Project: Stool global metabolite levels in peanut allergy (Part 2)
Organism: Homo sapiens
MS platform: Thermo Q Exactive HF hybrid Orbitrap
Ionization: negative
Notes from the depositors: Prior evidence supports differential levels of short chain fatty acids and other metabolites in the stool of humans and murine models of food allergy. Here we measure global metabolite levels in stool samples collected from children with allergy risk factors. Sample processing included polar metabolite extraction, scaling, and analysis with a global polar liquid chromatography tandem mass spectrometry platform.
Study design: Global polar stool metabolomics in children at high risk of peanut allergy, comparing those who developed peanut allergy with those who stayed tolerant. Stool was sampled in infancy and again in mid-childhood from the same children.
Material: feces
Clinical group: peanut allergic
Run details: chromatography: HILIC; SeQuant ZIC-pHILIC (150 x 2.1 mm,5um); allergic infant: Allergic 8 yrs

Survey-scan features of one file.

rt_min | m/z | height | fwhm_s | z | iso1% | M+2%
6.20 | 155.001 | 6.2e4 | 10 | - | - | -
6.20 | 287.047 | 5.2e4 | 19 | - | - | -
6.22 | 175.024 | 1.4e5 | 21 | - | - | -
6.22 | 96.969 | 9.3e4 | 13 | - | - | -
6.22 | 207.087 | 6.7e4 | 27 | - | - | -
6.22 | 115.076 | 6.3e4 | 8 | - | - | -
6.22 | 160.061 | 5.4e4 | 11 | - | - | -
6.24 | 110.975 | 1.6e5 | 9 | - | - | -
6.24 | 144.030 | 9.0e4 | 14 | - | - | -
6.24 | 124.007 | 8.8e4 | 10 | - | - | -
6.24 | 113.562 | 7.5e4 | 12 | - | - | -
6.24 | 195.033 | 5.9e4 | 16 | - | - | -
6.26 | 218.161 | 1.1e5 | 20 | - | - | -
6.26 | 230.088 | 1.0e5 | 24 | 2 | 29 | -
6.26 | 372.214 | 8.8e4 | 28 | 1 | 13 | -
6.26 | 195.033 | 7.2e4 | 19 | - | - | -
6.26 | 205.071 | 5.4e4 | 35 | - | - | -
6.26 | 183.066 | 5.3e4 | 27 | - | - | -
6.26 | 254.067 | 5.0e4 | 15 | - | - | -
6.26 | 330.086 | 4.6e4 | 12 | - | - | -
6.29 | 221.093 | 2.0e5 | 18 | - | - | -
6.29 | 436.230 | 9.4e4 | 25 | - | - | -
6.29 | 240.085 | 6.4e4 | 23 | - | - | -
6.29 | 203.076 | 5.0e4 | 16 | - | - | -
6.31 | 129.018 | 1.3e5 | 9 | - | - | -
6.31 | 221.066 | 7.7e4 | 42 | - | - | -
6.31 | 117.055 | 6.3e4 | 13 | - | - | -
6.31 | 115.039 | 5.2e4 | 11 | - | - | -
6.31 | 116.017 | 4.5e4 | 7 | - | - | -
6.33 | 174.055 | 2.3e5 | 17 | - | - | -
6.33 | 142.050 | 1.8e5 | 35 | - | - | -
6.33 | 129.055 | 8.9e4 | 30 | - | - | -
6.33 | 166.033 | 8.2e4 | 13 | - | - | -
6.33 | 345.178 | 7.0e4 | 32 | - | - | -
6.33 | 167.001 | 6.6e4 | 11 | - | - | -
6.33 | 156.049 | 6.3e4 | 9 | - | - | -
6.33 | 121.040 | 6.2e4 | 19 | - | - | -
6.33 | 407.167 | 5.9e4 | 16 | - | - | -
6.33 | 139.006 | 5.7e4 | 11 | - | - | -
6.33 | 172.061 | 5.4e4 | 17 | - | - | -
6.35 | 110.957 | 3.0e5 | 12 | - | - | -
6.35 | 165.055 | 9.7e4 | 42 | - | - | -
6.35 | 115.076 | 7.5e4 | 17 | - | - | -
6.35 | 330.068 | 7.3e4 | 9 | - | - | -
6.35 | 107.060 | 5.1e4 | 11 | - | - | -
6.35 | 95.979 | 4.5e4 | 13 | - | - | -
6.37 | 326.124 | 1.4e5 | 31 | - | - | -
6.37 | 124.007 | 1.2e5 | 9 | - | - | -
6.37 | 315.127 | 1.2e5 | 12 | 2 | 27 | -
6.37 | 253.100 | 8.9e4 | 28 | - | - | -
6.37 | 229.098 | 7.2e4 | 27 | - | - | -
6.37 | 243.081 | 6.6e4 | 22 | - | - | -
6.37 | 171.139 | 6.2e4 | 51 | - | - | -
6.37 | 116.071 | 5.9e4 | 34 | - | - | -
6.37 | 141.055 | 5.9e4 | 16 | - | - | -
6.37 | 198.077 | 5.7e4 | 30 | - | - | -
6.40 | 258.146 | 2.9e5 | 36 | 1 | 13 | -
6.40 | 228.033 | 2.7e5 | 18 | - | - | -
6.40 | 145.050 | 2.7e5 | 25 | - | - | -
6.40 | 288.156 | 1.7e5 | 30 | - | - | -
6.40 | 315.145 | 1.5e5 | 21 | - | - | -
6.40 | 383.044 | 1.3e5 | 21 | - | - | -
6.40 | 134.046 | 9.9e4 | 13 | - | - | -
6.40 | 174.076 | 8.0e4 | 16 | - | - | -
6.40 | 183.066 | 7.6e4 | 16 | - | - | -
6.40 | 123.901 | 7.1e4 | 16 | - | - | -
6.40 | 197.056 | 6.3e4 | 17 | - | - | -
6.40 | 320.135 | 6.3e4 | 39 | - | - | -
6.40 | 222.991 | 5.1e4 | 13 | - | - | -
6.42 | 206.045 | 2.0e5 | 17 | 1 | 14 | -
6.44 | 283.119 | 1.8e5 | 20 | 1 | 17 | -
6.44 | 129.019 | 1.5e5 | 12 | - | - | -
6.44 | 164.057 | 1.0e5 | 5 | - | - | -
6.44 | 174.077 | 9.0e4 | 26 | - | - | -
6.44 | 163.061 | 8.5e4 | 29 | - | - | -
6.44 | 273.171 | 4.7e4 | 16 | - | - | -
6.44 | 272.041 | 4.6e4 | 20 | - | - | -
6.44 | 91.039 | 4.4e4 | 5 | - | - | -
6.46 | 134.047 | 1.2e5 | 17 | - | - | -
6.46 | 131.070 | 5.2e4 | 8 | - | - | -
6.46 | 216.070 | 5.1e4 | 20 | - | - | -
6.46 | 210.040 | 5.0e4 | 21 | - | - | -
6.46 | 88.040 | 4.7e4 | 33 | - | - | -
6.49 | 135.031 | 3.0e5 | 12 | - | - | -
6.49 | 96.969 | 1.0e5 | 15 | - | - | -
6.49 | 160.043 | 8.1e4 | 12 | - | - | -
6.49 | 107.060 | 8.1e4 | 22 | - | - | -
6.49 | 123.901 | 7.8e4 | 18 | - | - | -
6.49 | 195.066 | 5.4e4 | 60 | - | - | -
6.49 | 88.039 | 4.9e4 | 27 | - | - | -
6.49 | 218.047 | 4.6e4 | 9 | - | - | -
6.49 | 174.985 | 4.6e4 | 26 | - | - | -
6.51 | 161.045 | 2.5e5 | 30 | - | - | -
6.51 | 191.056 | 1.4e5 | 35 | - | - | -
6.51 | 291.087 | 9.8e4 | 22 | - | - | -
6.51 | 215.128 | 9.6e4 | 26 | - | - | -
6.51 | 235.118 | 5.8e4 | 23 | - | - | -
6.53 | 190.018 | 7.7e4 | 19 | - | - | -
6.53 | 114.936 | 7.6e4 | 31 | - | - | -
6.53 | 253.130 | 6.9e4 | 43 | - | - | -
